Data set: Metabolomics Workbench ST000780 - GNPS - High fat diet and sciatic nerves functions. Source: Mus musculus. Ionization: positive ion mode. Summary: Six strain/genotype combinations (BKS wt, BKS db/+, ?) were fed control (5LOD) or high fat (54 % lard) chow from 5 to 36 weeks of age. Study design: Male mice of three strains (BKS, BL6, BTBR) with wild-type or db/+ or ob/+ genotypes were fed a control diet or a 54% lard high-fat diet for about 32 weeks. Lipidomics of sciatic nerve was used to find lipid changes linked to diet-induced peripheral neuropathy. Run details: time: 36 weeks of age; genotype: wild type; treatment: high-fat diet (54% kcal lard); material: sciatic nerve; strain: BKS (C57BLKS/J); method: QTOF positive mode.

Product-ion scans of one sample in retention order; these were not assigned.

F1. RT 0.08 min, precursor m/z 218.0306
mass/charge  Relative intensity
201.1006  9.0
200.0108  2.1
183.0948  2.2
159.0252  3.0
158.9889  8.4
158.0046  70.0
139.9937  6.9
129.0480  8.0
116.9794  2.1
111.0392  3.6
101.0563  4.3
98.9708  100.0
97.9869  5.0
88.0711  3.4
71.9490  5.9
56.9653  3.0
55.0533  2.1
54.9845  5.5

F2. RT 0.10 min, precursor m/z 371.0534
mass/charge  Relative intensity
371.0532  100.0
355.0597  9.5
353.0362  4.7
311.0132  8.9
310.9991  6.7
310.8873  7.8
308.9182  8.9
268.2662  24.2
250.8647  4.0
248.9092  6.0
195.0332  70.3
177.0230  3.3
152.9921  6.2
148.8923  1.5
146.8705  4.6
134.9786  10.2
129.0562  18.6
128.9501  1.4
118.9848  4.1
116.9675  39.5
59.0620  47.9

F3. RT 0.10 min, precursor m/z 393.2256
mass/charge  Relative intensity
376.3112  30.9
376.2059  10.3
351.0197  10.0
333.0098  9.7
332.9486  16.2
332.8750  22.6
314.8552  12.6
312.9166  12.5
303.9031  12.3
292.9999  12.1
272.9436  48.3
271.9429  23.4
261.1490  8.6
216.9467  26.1
212.9162  10.3
195.0349  26.6
194.9092  12.4
167.0359  6.9
151.0295  15.2
149.0238  100.0
113.0598  8.0
57.0741  10.7

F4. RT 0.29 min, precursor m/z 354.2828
mass/charge  Relative intensity
337.2001  30.3
319.2470  5.5
293.9925  26.5
292.9905  15.9
285.8867  7.0
271.9292  8.5
233.9749  15.8
232.9705  18.9
180.9675  5.6
175.1238  56.7
163.1257  9.9
148.8819  10.1
103.0706  100.0
101.0907  4.7
100.1125  4.6
100.1070  6.2
99.0438  6.2
98.9757  4.1
87.0404  12.5
83.0836  4.2
59.0594  9.9
59.0478  24.6

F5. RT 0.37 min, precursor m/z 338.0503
mass/charge  Relative intensity
285.0436  13.2
232.0415  3.8
230.0506  3.9
196.0676  3.0
179.0406  100.0
177.0432  89.5
141.0687  3.9
124.0409  5.8
105.0905  3.8
90.0615  3.4
88.0644  23.1
73.0338  3.8
71.0379  19.1

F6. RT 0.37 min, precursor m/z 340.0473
mass/charge  Relative intensity
287.0410  10.4
285.0453  7.1
234.0385  4.4
232.0434  3.2
181.0388  29.9
179.0404  100.0
177.0421  24.8
90.0601  4.5
88.0636  8.2
73.0361  5.0
71.0385  11.6

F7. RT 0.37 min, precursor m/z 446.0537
mass/charge  Relative intensity
428.7676  12.7
340.0503  65.3
339.8522  11.3
338.0508  61.0
303.8711  26.8
301.8843  30.9
301.8644  26.7
287.0483  41.7
287.0364  23.5
285.0463  95.0
283.0707  5.2
232.0413  25.8
185.9585  20.7
181.9608  12.5
181.0382  37.3
179.0382  100.0
177.0439  85.7
112.8942  4.9
90.0588  5.8
88.0650  5.8
71.0383  15.6

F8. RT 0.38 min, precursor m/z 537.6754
mass/charge  Relative intensity
537.6729  100.0
431.6759  87.1
378.6757  81.6
376.6892  16.3
320.7109  60.0
304.7461  28.2
270.8404  13.8
260.7660  6.8
212.9625  6.1
114.8954  35.9
112.8961  77.0
87.0468  15.6

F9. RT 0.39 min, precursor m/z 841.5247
mass/charge  Relative intensity
841.5245  48.9
811.5856  22.6
756.6409  21.8
743.8050  16.2
743.7239  100.0
743.6432  16.2
743.3720  21.6
742.7470  16.2
683.8463  20.7
661.7905  20.4
645.7816  45.3
601.8502  19.4
562.7616  18.8
546.7886  27.8
464.7758  61.9
444.7296  16.7
316.9196  17.6
310.8416  17.5
292.8755  48.7
268.8340  19.5
136.9398  35.4
112.8923  28.1

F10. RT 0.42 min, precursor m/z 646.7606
mass/charge  Relative intensity
646.7614  74.9
586.7935  11.5
582.7213  11.6
564.7760  12.2
548.8565  14.0
548.7861  100.0
488.8180  13.9
474.8547  13.0
466.7902  29.8
450.8089  41.6
392.9086  12.8
334.8926  12.4
332.8986  24.9
310.8446  14.9
308.8473  22.1
294.8741  53.9
292.8743  47.6
270.8286  21.5
234.9174  25.2
136.9406  27.2
114.8920  22.3
112.8956  23.7

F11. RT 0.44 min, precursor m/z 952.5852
mass/charge  Relative intensity
952.5829  57.6
900.6835  15.6
854.6194  52.0
852.8033  22.8
756.8234  17.9
756.6439  25.1
754.6119  25.0
628.8182  19.6
602.7612  22.4
560.6877  15.4
560.6777  14.4
558.7059  20.5
558.6755  24.6
556.6721  33.8
530.8514  100.0
528.8470  24.9
462.7182  14.0
460.6970  32.6
334.8908  33.4
332.8928  59.4
234.9182  53.9
136.9394  35.5

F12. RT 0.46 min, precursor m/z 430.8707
mass/charge  Relative intensity
430.8698  9.6
332.8929  70.3
234.9168  100.0
136.9401  90.7
